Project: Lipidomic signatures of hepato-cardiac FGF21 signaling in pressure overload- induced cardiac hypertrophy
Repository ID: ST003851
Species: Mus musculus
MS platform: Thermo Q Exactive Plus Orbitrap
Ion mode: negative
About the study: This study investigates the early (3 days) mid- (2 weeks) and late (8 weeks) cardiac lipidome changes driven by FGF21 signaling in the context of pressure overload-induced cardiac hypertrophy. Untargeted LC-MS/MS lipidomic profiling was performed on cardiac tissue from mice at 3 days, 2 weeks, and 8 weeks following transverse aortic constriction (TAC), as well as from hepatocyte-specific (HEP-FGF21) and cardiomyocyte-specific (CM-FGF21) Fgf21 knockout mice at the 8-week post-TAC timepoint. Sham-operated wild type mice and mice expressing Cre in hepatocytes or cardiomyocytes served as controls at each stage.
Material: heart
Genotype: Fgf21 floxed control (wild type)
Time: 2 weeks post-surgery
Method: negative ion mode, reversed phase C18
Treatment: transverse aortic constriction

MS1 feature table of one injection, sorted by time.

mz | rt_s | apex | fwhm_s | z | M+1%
537.039 | 611 | 6.7e4 | 24 | - | -
555.029 | 611 | 6.6e4 | 26 | - | -
842.465 | 611 | 1.3e5 | 12 | 1 | 54
811.569 | 611 | 9.5e4 | 9 | - | -
222.884 | 611 | 8.9e4 | 8 | - | -
285.001 | 611 | 8.2e4 | 14 | - | -
152.995 | 611 | 8.0e4 | 3 | - | -
874.471 | 611 | 7.7e4 | 10 | - | -
619.042 | 611 | 7.0e4 | 24 | - | -
584.527 | 612 | 2.7e5 | 9 | 1 | 41
597.019 | 612 | 8.9e4 | 5 | - | -
609.039 | 612 | 8.7e4 | 25 | - | -
679.042 | 612 | 7.2e4 | 13 | - | -
401.043 | 612 | 6.6e4 | 29 | - | -
417.017 | 613 | 7.0e4 | 27 | - | -
245.004 | 614 | 7.4e4 | 14 | - | -
336.994 | 614 | 6.9e4 | 30 | - | -
607.023 | 614 | 7.3e4 | 64 | - | -
180.991 | 614 | 7.1e4 | 231 | - | -
297.163 | 614 | 7.0e4 | 66 | - | -
467.034 | 614 | 6.5e4 | 32 | - | -
248.999 | 615 | 8.1e4 | 27 | - | -
399.010 | 615 | 8.1e4 | 55 | - | -
499.021 | 615 | 7.3e4 | 26 | - | -
507.028 | 615 | 6.9e4 | 36 | - | -
647.053 | 615 | 6.5e4 | 9 | - | -
467.014 | 616 | 6.9e4 | 18 | - | -
541.031 | 616 | 6.8e4 | 23 | - | -
563.016 | 616 | 6.8e4 | 26 | - | -
905.441 | 616 | 6.8e4 | 12 | 1 | 64
204.989 | 616 | 6.6e4 | 57 | - | -
247.000 | 617 | 1.5e5 | 27 | - | -
940.488 | 617 | 9.5e4 | 9 | - | -
271.001 | 617 | 7.1e4 | 62 | - | -
607.060 | 617 | 6.5e4 | 21 | - | -
182.986 | 617 | 6.4e4 | 29 | - | -
266.990 | 617 | 6.4e4 | 61 | - | -
152.996 | 618 | 1.1e5 | 25 | - | -
212.997 | 618 | 9.8e4 | 8 | - | -
255.006 | 618 | 7.0e4 | 21 | - | -
860.544 | 618 | 6.9e4 | 8 | 1 | 65
269.006 | 618 | 6.4e4 | 22 | - | -
220.887 | 618 | 1.4e5 | 4 | - | -
337.030 | 618 | 9.2e4 | 29 | - | -
222.884 | 618 | 7.7e4 | 23 | - | -
335.014 | 618 | 6.8e4 | 44 | - | -
619.022 | 618 | 6.4e4 | 32 | - | -
547.058 | 619 | 6.4e4 | 37 | - | -
851.565 | 619 | 6.4e4 | 14 | - | -
613.031 | 619 | 6.3e4 | 28 | - | -
259.901 | 620 | 8.5e4 | 22 | - | -
820.586 | 620 | 7.0e4 | 7 | - | -
224.998 | 620 | 6.7e4 | 70 | - | -
255.026 | 620 | 6.5e4 | 23 | - | -
212.910 | 621 | 2.7e5 | 15 | - | -
215.845 | 621 | 2.0e5 | 11 | - | -
199.850 | 621 | 1.3e5 | 9 | - | -
301.956 | 621 | 1.1e5 | 8 | - | -
339.009 | 621 | 1.0e5 | 29 | - | -
230.988 | 621 | 8.9e4 | 14 | - | -
365.025 | 621 | 8.8e4 | 29 | - | -
245.004 | 621 | 7.6e4 | 15 | - | -
840.614 | 622 | 1.7e5 | 14 | 1 | 57
818.573 | 622 | 1.1e5 | 8 | 1 | 60
287.904 | 622 | 1.1e5 | 10 | - | -
173.925 | 622 | 1.0e5 | 13 | - | -
332.999 | 622 | 7.1e4 | 53 | - | -
201.858 | 622 | 2.6e5 | 26 | - | -
323.014 | 622 | 1.3e5 | 26 | - | -
198.864 | 622 | 1.2e5 | 22 | - | -
257.005 | 622 | 8.0e4 | 28 | - | -
359.846 | 622 | 7.9e4 | 8 | - | -
363.010 | 622 | 7.2e4 | 26 | - | -
202.856 | 622 | 7.1e4 | 21 | - | -
451.003 | 622 | 6.5e4 | 61 | - | -
341.005 | 623 | 1.3e5 | 22 | - | -
301.012 | 623 | 6.4e4 | 23 | - | -
190.993 | 623 | 6.4e4 | 32 | - | -
341.858 | 624 | 1.9e5 | 10 | - | -
200.118 | 624 | 1.2e5 | 63 | - | -
332.827 | 624 | 1.1e5 | 8 | - | -
176.997 | 624 | 8.0e4 | 25 | - | -
890.630 | 624 | 6.3e4 | 9 | - | -
868.609 | 624 | 1.6e5 | 12 | 1 | 73
695.505 | 624 | 1.3e5 | 18 | 1 | 44
206.972 | 624 | 9.6e4 | 16 | - | -
180.972 | 624 | 6.8e4 | 12 | - | -
314.861 | 625 | 8.5e4 | 11 | - | -
343.854 | 625 | 8.2e4 | 10 | - | -
834.604 | 625 | 7.2e4 | 10 | - | -
178.977 | 625 | 7.1e4 | 12 | - | -
224.995 | 625 | 6.7e4 | 61 | - | -
340.860 | 626 | 8.9e4 | 9 | - | -
230.988 | 627 | 7.9e4 | 7 | - | -
187.977 | 629 | 1.2e5 | 11 | - | -
223.019 | 629 | 8.6e4 | 20 | - | -
164.996 | 629 | 7.1e4 | 58 | - | -
712.530 | 629 | 2.4e5 | 10 | 1 | 55
333.019 | 629 | 9.3e4 | 27 | - | -
1029.539 | 629 | 9.2e4 | 11 | 1 | 69
331.003 | 629 | 7.5e4 | 27 | - | -
597.056 | 629 | 6.7e4 | 23 | - | -
418.997 | 629 | 6.7e4 | 30 | - | -
890.471 | 631 | 1.7e5 | 10 | - | -
810.528 | 631 | 9.6e4 | 11 | 1 | 47
841.645 | 631 | 8.4e4 | 12 | - | -
445.032 | 631 | 6.8e4 | 69 | - | -
603.048 | 631 | 6.4e4 | 70 | - | -
565.049 | 632 | 8.6e4 | 31 | - | -
675.047 | 632 | 7.6e4 | 183 | - | -
535.022 | 632 | 6.9e4 | 49 | - | -
230.988 | 633 | 8.1e4 | 5 | - | -
1486.086 | 634 | 1.6e5 | 8 | 1 | 79
159.978 | 634 | 1.4e5 | 32 | - | -
537.018 | 634 | 7.8e4 | 61 | - | -
840.471 | 634 | 9.1e4 | 8 | 1 | 62
449.007 | 634 | 6.5e4 | 35 | - | -
587.016 | 634 | 6.5e4 | 27 | - | -
348.993 | 634 | 6.4e4 | 31 | - | -
517.031 | 635 | 8.2e4 | 19 | - | -
615.046 | 635 | 6.9e4 | 26 | - | -
299.016 | 635 | 6.5e4 | 10 | - | -
637.033 | 636 | 8.1e4 | 12 | - | -
575.017 | 636 | 7.5e4 | 9 | - | -
215.013 | 636 | 7.0e4 | 13 | - | -
627.029 | 636 | 6.4e4 | 27 | - | -
605.027 | 636 | 6.3e4 | 29 | - | -
850.470 | 637 | 3.2e5 | 12 | 1 | 61
645.038 | 637 | 6.5e4 | 8 | - | -
623.035 | 637 | 6.4e4 | 63 | - | -
231.931 | 638 | 1.4e5 | 19 | - | -
477.038 | 638 | 8.6e4 | 52 | - | -
893.445 | 638 | 8.5e4 | 11 | - | -
773.839 | 638 | 8.5e4 | 7 | - | -
921.440 | 638 | 8.1e4 | 12 | - | -
753.555 | 638 | 7.9e4 | 9 | - | -
473.026 | 638 | 6.5e4 | 4 | - | -
297.153 | 638 | 6.4e4 | 13 | - | -
665.045 | 638 | 6.4e4 | 22 | - | -
859.618 | 638 | 1.1e5 | 13 | - | -
878.478 | 638 | 1.1e5 | 10 | - | -
917.436 | 638 | 1.1e5 | 11 | - | -
152.996 | 638 | 9.2e4 | 5 | - | -
693.039 | 638 | 8.5e4 | 34 | - | -
673.051 | 638 | 8.2e4 | 11 | - | -
868.482 | 638 | 7.4e4 | 11 | - | -
653.045 | 638 | 7.2e4 | 53 | - | -
918.437 | 639 | 1.4e5 | 7 | 1 | 71
739.062 | 639 | 7.8e4 | 7 | - | -
541.014 | 639 | 7.1e4 | 16 | - | -
511.003 | 639 | 7.1e4 | 5 | - | -
724.531 | 640 | 8.5e4 | 8 | - | -
1326.071 | 640 | 6.6e4 | 7 | 1 | 88
775.253 | 641 | 8.0e4 | 12 | - | -
591.048 | 641 | 6.3e4 | 51 | - | -
613.517 | 641 | 1.1e5 | 10 | 1 | 54
779.560 | 641 | 8.1e4 | 9 | - | -
639.029 | 641 | 7.0e4 | 39 | - | -
920.436 | 642 | 1.5e5 | 12 | - | -
914.443 | 642 | 8.2e4 | 19 | - | -
267.010 | 642 | 8.0e4 | 17 | - | -
916.435 | 642 | 6.9e4 | 9 | - | -
880.480 | 642 | 7.3e4 | 6 | - | -
715.062 | 642 | 6.4e4 | 12 | - | -
350.990 | 642 | 6.4e4 | 7 | - | -
922.477 | 644 | 3.1e5 | 18 | - | -
220.887 | 644 | 2.4e5 | 3 | - | -
842.533 | 644 | 2.3e5 | 18 | 1 | 54
661.032 | 644 | 6.5e4 | 86 | - | -
773.844 | 644 | 6.4e4 | 6 | - | -
230.988 | 644 | 6.4e4 | 8 | - | -
607.060 | 644 | 6.3e4 | 38 | - | -
623.035 | 644 | 6.6e4 | 20 | - | -
633.558 | 645 | 7.0e4 | 28 | - | -
900.487 | 646 | 3.2e5 | 8 | 1 | 58
584.527 | 646 | 1.5e5 | 8 | - | -
473.283 | 646 | 1.4e5 | 23 | - | -
157.900 | 646 | 8.9e4 | 17 | - | -
539.035 | 646 | 7.8e4 | 136 | - | -
1072.405 | 646 | 7.2e4 | 15 | - | -
195.007 | 646 | 6.8e4 | 97 | - | -
915.443 | 646 | 6.6e4 | 7 | - | -
913.445 | 647 | 1.3e5 | 9 | - | -
212.997 | 647 | 8.7e4 | 17 | - | -
377.025 | 647 | 6.5e4 | 63 | - | -
807.565 | 648 | 2.3e5 | 10 | - | -
628.553 | 648 | 1.8e5 | 8 | 1 | 42
1131.731 | 648 | 1.0e5 | 10 | - | -
1245.707 | 649 | 1.7e5 | 11 | - | -
949.490 | 649 | 1.0e5 | 7 | 1 | 38
952.487 | 650 | 8.0e4 | 12 | - | -
477.019 | 650 | 7.0e4 | 43 | - | -
953.485 | 651 | 3.3e5 | 8 | 1 | 55
1246.710 | 651 | 1.4e5 | 10 | 1 | 51
1132.734 | 651 | 9.5e4 | 10 | - | -
363.010 | 651 | 6.9e4 | 139 | - | -
230.988 | 652 | 7.8e4 | 5 | - | -
221.004 | 652 | 7.1e4 | 143 | - | -
605.044 | 652 | 6.5e4 | 138 | - | -
212.910 | 653 | 3.2e5 | 48 | - | -
212.997 | 653 | 8.6e4 | 15 | - | -
792.604 | 654 | 1.8e5 | 24 | - | -
262.995 | 656 | 8.2e4 | 37 | - | -
230.988 | 656 | 8.1e4 | 19 | - | -
180.972 | 657 | 7.9e4 | 46 | - | -
220.887 | 658 | 1.6e5 | 3 | - | -
222.884 | 658 | 7.1e4 | 8 | - | -
1235.801 | 658 | 1.2e5 | 10 | 1 | 84
341.858 | 660 | 1.9e5 | 24 | - | -
301.956 | 660 | 1.7e5 | 43 | - | -
343.854 | 660 | 7.6e4 | 24 | - | -
850.562 | 660 | 1.3e5 | 28 | - | -
704.525 | 660 | 7.5e4 | 14 | 1 | 49
243.914 | 662 | 6.7e4 | 24 | - | -
332.828 | 663 | 1.8e5 | 23 | - | -
851.565 | 663 | 6.4e4 | 38 | - | -
277.875 | 663 | 7.9e4 | 36 | - | -
198.941 | 663 | 6.6e4 | 78 | - | -
804.578 | 664 | 1.4e5 | 19 | - | -
789.567 | 664 | 6.9e4 | 17 | - | -
401.882 | 665 | 2.4e5 | 16 | 1 | 34
894.625 | 665 | 1.9e5 | 13 | 1 | 55
834.531 | 665 | 7.6e4 | 32 | - | -
358.849 | 665 | 7.2e4 | 19 | - | -
415.002 | 665 | 6.4e4 | 25 | - | -
287.904 | 665 | 2.1e5 | 23 | 1 | 21
289.012 | 666 | 8.1e4 | 71 | - | -
227.907 | 666 | 7.6e4 | 17 | - | -
349.817 | 667 | 1.0e5 | 15 | - | -
322.798 | 667 | 9.0e4 | 15 | - | -
762.546 | 667 | 8.3e4 | 14 | 1 | 58
805.581 | 667 | 6.6e4 | 40 | - | -
202.856 | 668 | 2.4e5 | 37 | - | -
359.846 | 668 | 1.7e5 | 20 | - | -
219.832 | 668 | 1.3e5 | 29 | - | -
229.861 | 668 | 1.2e5 | 23 | - | -
212.997 | 668 | 8.7e4 | 7 | - | -
456.833 | 668 | 6.5e4 | 22 | - | -
256.907 | 669 | 1.4e5 | 25 | - | -
216.846 | 669 | 9.4e4 | 21 | - | -
260.899 | 669 | 6.5e4 | 37 | - | -
906.625 | 670 | 2.1e5 | 24 | 1 | 62
200.851 | 670 | 8.2e4 | 26 | - | -
753.565 | 670 | 2.1e5 | 11 | 1 | 23
736.521 | 670 | 1.1e5 | 10 | 1 | 54
622.543 | 671 | 2.3e5 | 10 | 1 | 44
925.492 | 671 | 1.5e5 | 10 | 1 | 64
245.004 | 671 | 8.7e4 | 33 | - | -
479.034 | 671 | 8.3e4 | 47 | - | -
279.007 | 671 | 6.9e4 | 151 | - | -
814.598 | 672 | 1.8e5 | 17 | - | -
161.912 | 672 | 7.8e4 | 49 | - | -
335.014 | 672 | 7.1e4 | 54 | - | -
803.630 | 673 | 2.3e5 | 12 | - | -
264.991 | 673 | 8.0e4 | 42 | - | -
841.617 | 673 | 1.1e5 | 18 | - | -
259.901 | 674 | 2.7e5 | 38 | - | -
815.602 | 674 | 1.0e5 | 15 | - | -
230.988 | 674 | 9.7e4 | 9 | - | -
802.578 | 675 | 8.4e4 | 16 | 1 | 50
272.997 | 675 | 6.3e4 | 34 | - | -
840.614 | 676 | 2.1e5 | 20 | - | -
283.001 | 676 | 1.2e5 | 37 | - | -
245.004 | 676 | 7.7e4 | 22 | - | -
340.941 | 677 | 6.3e4 | 38 | - | -
894.488 | 677 | 8.8e4 | 10 | - | -
860.544 | 678 | 1.4e5 | 13 | 1 | 59
217.009 | 678 | 6.4e4 | 121 | - | -
1090.415 | 679 | 9.1e4 | 14 | 1 | 66
297.163 | 679 | 8.1e4 | 66 | - | -
940.487 | 680 | 2.2e5 | 12 | - | -
931.456 | 681 | 1.1e5 | 11 | - | -
849.459 | 681 | 1.1e5 | 16 | - | -
212.997 | 681 | 1.0e5 | 21 | - | -
1089.417 | 681 | 6.8e4 | 12 | - | -
943.490 | 682 | 1.5e5 | 12 | - | -
778.579 | 683 | 8.9e4 | 8 | - | -
800.455 | 683 | 8.3e4 | 13 | 1 | 79
917.486 | 683 | 1.4e5 | 12 | 1 | 55
243.953 | 683 | 1.3e5 | 38 | - | -
230.988 | 684 | 9.5e4 | 6 | - | -
433.048 | 684 | 6.7e4 | 119 | - | -
730.541 | 685 | 2.2e5 | 22 | 1 | 55
868.481 | 685 | 9.1e4 | 11 | 1 | 47
220.984 | 685 | 7.9e4 | 243 | - | -
248.999 | 685 | 8.6e4 | 72 | - | -
736.572 | 686 | 1.5e5 | 11 | 1 | 53
866.629 | 687 | 1.1e5 | 17 | 1 | 64
230.988 | 687 | 7.3e4 | 3 | - | -
481.333 | 687 | 6.8e4 | 27 | - | -
746.551 | 688 | 8.6e4 | 10 | - | -
383.016 | 688 | 1.0e5 | 165 | - | -
389.006 | 688 | 7.3e4 | 185 | - | -
629.025 | 688 | 6.4e4 | 161 | - | -
339.201 | 689 | 8.8e4 | 110 | - | -
230.988 | 689 | 7.1e4 | 3 | - | -
1048.404 | 689 | 6.6e4 | 11 | - | -
819.537 | 690 | 7.5e4 | 8 | - | -
889.446 | 691 | 1.2e5 | 13 | 1 | 44
818.534 | 692 | 1.2e5 | 11 | - | -
898.477 | 692 | 1.8e5 | 14 | - | -
212.997 | 693 | 1.1e5 | 3 | - | -
481.013 | 693 | 7.6e4 | 98 | - | -
593.044 | 694 | 8.1e4 | 162 | - | -
230.988 | 694 | 7.5e4 | 7 | - | -
331.003 | 694 | 6.5e4 | 138 | - | -
527.015 | 694 | 6.5e4 | 140 | - | -
207.004 | 694 | 6.7e4 | 62 | - | -
547.058 | 695 | 6.8e4 | 150 | - | -
856.609 | 695 | 3.2e5 | 16 | 1 | 53
245.004 | 695 | 9.8e4 | 15 | - | -
953.561 | 696 | 1.7e5 | 15 | 1 | 34
744.602 | 697 | 1.4e5 | 11 | - | -
461.044 | 697 | 6.4e4 | 117 | - | -
917.607 | 697 | 2.6e5 | 12 | 1 | 64
187.977 | 697 | 1.2e5 | 53 | - | -
743.612 | 698 | 2.0e5 | 13 | - | -
951.560 | 698 | 1.9e5 | 16 | - | -
880.482 | 698 | 1.1e5 | 9 | 1 | 53
932.640 | 698 | 7.4e4 | 12 | 1 | 50
952.559 | 699 | 2.8e5 | 16 | - | -
929.485 | 699 | 1.1e5 | 11 | 1 | 56
830.649 | 700 | 3.1e5 | 14 | 1 | 31
871.617 | 700 | 1.4e5 | 15 | 1 | 45
793.600 | 700 | 1.2e5 | 13 | 1 | 39
820.619 | 700 | 1.0e5 | 14 | - | -
807.642 | 700 | 6.9e4 | 12 | - | -
743.598 | 700 | 2.2e5 | 11 | - | -
744.615 | 700 | 9.0e4 | 12 | - | -
779.570 | 701 | 1.9e5 | 13 | - | -
924.493 | 702 | 1.1e5 | 11 | - | -
915.462 | 702 | 6.5e4 | 13 | - | -
827.621 | 703 | 9.3e4 | 10 | - | -
802.578 | 704 | 1.1e5 | 13 | - | -
695.505 | 704 | 6.5e4 | 42 | - | -
962.680 | 705 | 7.4e4 | 8 | - | -
702.546 | 705 | 1.9e5 | 17 | - | -
789.565 | 705 | 1.6e5 | 15 | - | -
405.017 | 706 | 1.2e5 | 103 | - | -
212.997 | 707 | 1.1e5 | 17 | - | -
230.988 | 707 | 6.9e4 | 9 | - | -
816.614 | 707 | 2.9e5 | 16 | 1 | 50
788.562 | 707 | 2.7e5 | 16 | - | -
235.000 | 707 | 9.5e4 | 111 | - | -
703.549 | 707 | 8.9e4 | 15 | - | -
505.012 | 709 | 7.2e4 | 154 | - | -
531.027 | 709 | 6.8e4 | 177 | - | -
201.858 | 709 | 2.0e5 | 17 | - | -
956.525 | 709 | 1.1e5 | 13 | - | -
367.004 | 709 | 6.5e4 | 26 | - | -
258.901 | 710 | 2.9e5 | 15 | - | -
188.997 | 710 | 1.4e5 | 150 | - | -
809.602 | 711 | 2.3e5 | 13 | - | -
955.523 | 711 | 1.8e5 | 13 | - | -
215.845 | 711 | 1.7e5 | 15 | - | -
920.571 | 711 | 9.3e4 | 9 | 1 | 58
403.022 | 711 | 7.4e4 | 109 | - | -
245.004 | 711 | 7.2e4 | 3 | - | -
301.956 | 711 | 6.7e4 | 18 | - | -
212.910 | 712 | 2.6e5 | 17 | - | -
198.864 | 712 | 1.1e5 | 14 | - | -
265.011 | 712 | 9.1e4 | 84 | - | -
804.579 | 712 | 7.7e4 | 23 | - | -
359.846 | 712 | 7.6e4 | 13 | - | -
483.046 | 712 | 7.5e4 | 181 | - | -
421.012 | 712 | 7.3e4 | 31 | - | -
259.901 | 712 | 7.1e4 | 18 | - | -
954.524 | 712 | 1.1e5 | 13 | - | -
874.580 | 712 | 8.3e4 | 11 | 1 | 45
199.850 | 713 | 1.0e5 | 13 | - | -
287.904 | 713 | 8.8e4 | 13 | - | -
212.997 | 713 | 7.9e4 | 4 | - | -
336.994 | 713 | 7.7e4 | 147 | - | -
180.972 | 713 | 6.9e4 | 70 | - | -
298.866 | 713 | 6.5e4 | 21 | - | -
260.999 | 713 | 6.5e4 | 21 | - | -
266.990 | 714 | 6.9e4 | 98 | - | -
332.827 | 715 | 1.2e5 | 16 | - | -
335.014 | 715 | 6.8e4 | 106 | - | -
291.008 | 716 | 1.4e5 | 151 | - | -
343.853 | 716 | 1.4e5 | 23 | - | -
245.004 | 716 | 1.1e5 | 6 | - | -
341.858 | 717 | 3.0e5 | 74 | - | -
818.572 | 718 | 3.1e5 | 14 | 1 | 54
212.997 | 718 | 8.3e4 | 6 | - | -
909.644 | 719 | 9.1e4 | 14 | - | -
351.009 | 720 | 1.2e5 | 225 | - | -
340.860 | 720 | 1.6e5 | 40 | - | -
369.036 | 720 | 9.0e4 | 162 | - | -
303.008 | 720 | 8.1e4 | 118 | - | -
321.018 | 720 | 7.5e4 | 212 | - | -
295.001 | 720 | 7.4e4 | 209 | - | -
365.005 | 720 | 6.7e4 | 98 | - | -
573.037 | 720 | 6.5e4 | 52 | - | -
190.993 | 720 | 6.4e4 | 148 | - | -
245.004 | 721 | 8.2e4 | 9 | - | -
332.998 | 721 | 8.0e4 | 35 | - | -
507.028 | 721 | 7.7e4 | 57 | - | -
559.022 | 721 | 6.6e4 | 147 | - | -
212.997 | 722 | 9.3e4 | 4 | - | -
